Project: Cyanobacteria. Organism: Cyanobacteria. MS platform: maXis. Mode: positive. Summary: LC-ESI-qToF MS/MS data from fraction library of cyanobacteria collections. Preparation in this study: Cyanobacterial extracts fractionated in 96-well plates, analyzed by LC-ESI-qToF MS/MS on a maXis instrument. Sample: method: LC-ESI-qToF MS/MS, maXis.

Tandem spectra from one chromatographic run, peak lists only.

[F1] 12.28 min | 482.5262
mass/charge,Intensity
480.658,100
479.373,6
338.868,6
271.313,6
256.321,14
246.013,6
228.283,6
227.007,6
182.226,6
107.109,6

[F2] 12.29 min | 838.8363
mass/charge,Intensity
836.864,12
771.029,17
704.023,12
703.029,40
635.025,22
567.022,47
499.025,13
363.010,16
227.004,100
159.001,12

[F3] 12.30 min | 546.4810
mass/charge,Intensity
546.483,100
544.541,12
543.462,6
410.987,6
395.101,5
370.804,5
326.315,5
270.240,8
226.952,9
207.051,6

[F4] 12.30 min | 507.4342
mass/charge,Intensity
507.435,100
505.535,6
504.510,10
504.285,6
302.182,5
299.303,6
286.315,6
282.316,5
256.266,16
216.926,7

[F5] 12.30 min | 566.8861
mass/charge,Intensity
564.602,27
507.422,11
444.420,18
430.916,49
363.929,15
362.925,86
294.937,19
226.949,100
158.963,44
117.086,11

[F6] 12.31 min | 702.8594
mass/charge,Intensity
700.591,18
634.872,13
566.881,33
498.893,29
431.923,23
430.910,100
362.924,49
294.931,15
226.951,81
158.962,47

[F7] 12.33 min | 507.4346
mass/charge,Intensity
507.436,100
504.805,5
504.512,5
474.831,5
438.507,5
284.292,7
282.307,6
270.308,6
242.295,5
177.071,5

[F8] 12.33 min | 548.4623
mass/charge,Intensity
548.466,100
546.481,36
545.555,13
327.308,20
326.305,27
299.276,12
298.270,41
282.291,10
271.244,27
270.241,34

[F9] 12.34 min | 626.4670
mass/charge,Intensity
624.629,11
560.488,16
559.487,44
558.485,100
558.182,6
352.895,8
341.364,10
340.354,7
311.289,8
158.963,7

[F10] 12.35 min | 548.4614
mass/charge,Intensity
548.462,100
546.580,21
546.484,22
493.560,10
327.308,16
326.302,36
299.271,19
298.273,35
271.242,13
270.240,48

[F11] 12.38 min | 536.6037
mass/charge,Intensity
536.605,47
520.507,17
519.497,25
518.492,42
500.482,13
492.547,11
281.266,14
280.265,14
263.256,24
262.251,100

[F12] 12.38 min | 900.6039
mass/charge,Intensity
900.606,43
661.295,41
621.298,33
575.264,27
535.260,23
520.245,32
430.917,32
362.924,39
226.952,100
158.968,23

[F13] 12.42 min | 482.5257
mass/charge,Intensity
480.656,100
480.371,11
476.466,10
413.369,11
371.423,10
358.717,9
289.029,10
256.323,14
235.188,9
166.133,11

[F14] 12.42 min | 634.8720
mass/charge,Intensity
499.021,21
432.025,15
431.014,48
364.008,10
363.008,34
338.150,8
228.004,8
227.005,100
159.002,35
91.003,10

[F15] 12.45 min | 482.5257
mass/charge,Intensity
480.576,71
480.045,100
462.904,71
381.387,66
350.274,88
329.072,72
280.171,76
273.211,88
256.314,76
106.979,88

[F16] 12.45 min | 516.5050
mass/charge,Intensity
484.464,68
425.876,74
391.018,77
316.268,72
312.006,68
262.318,70
243.992,79
227.009,79
176.071,100
126.005,86

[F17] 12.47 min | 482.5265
mass/charge,Intensity
482.529,100
480.547,65
480.450,6
479.561,5
449.066,5
413.255,6
396.286,5
367.688,4
280.116,5
254.285,8

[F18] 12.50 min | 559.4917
mass/charge,Intensity
559.494,100
557.459,21
516.507,23
430.927,20
362.922,26
332.865,22
330.835,24
226.947,45
218.930,22
162.993,21

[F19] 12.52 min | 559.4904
mass/charge,Intensity
556.333,57
516.512,74
490.325,57
481.532,68
362.932,56
352.892,77
286.907,71
231.945,56
226.949,100
162.992,63
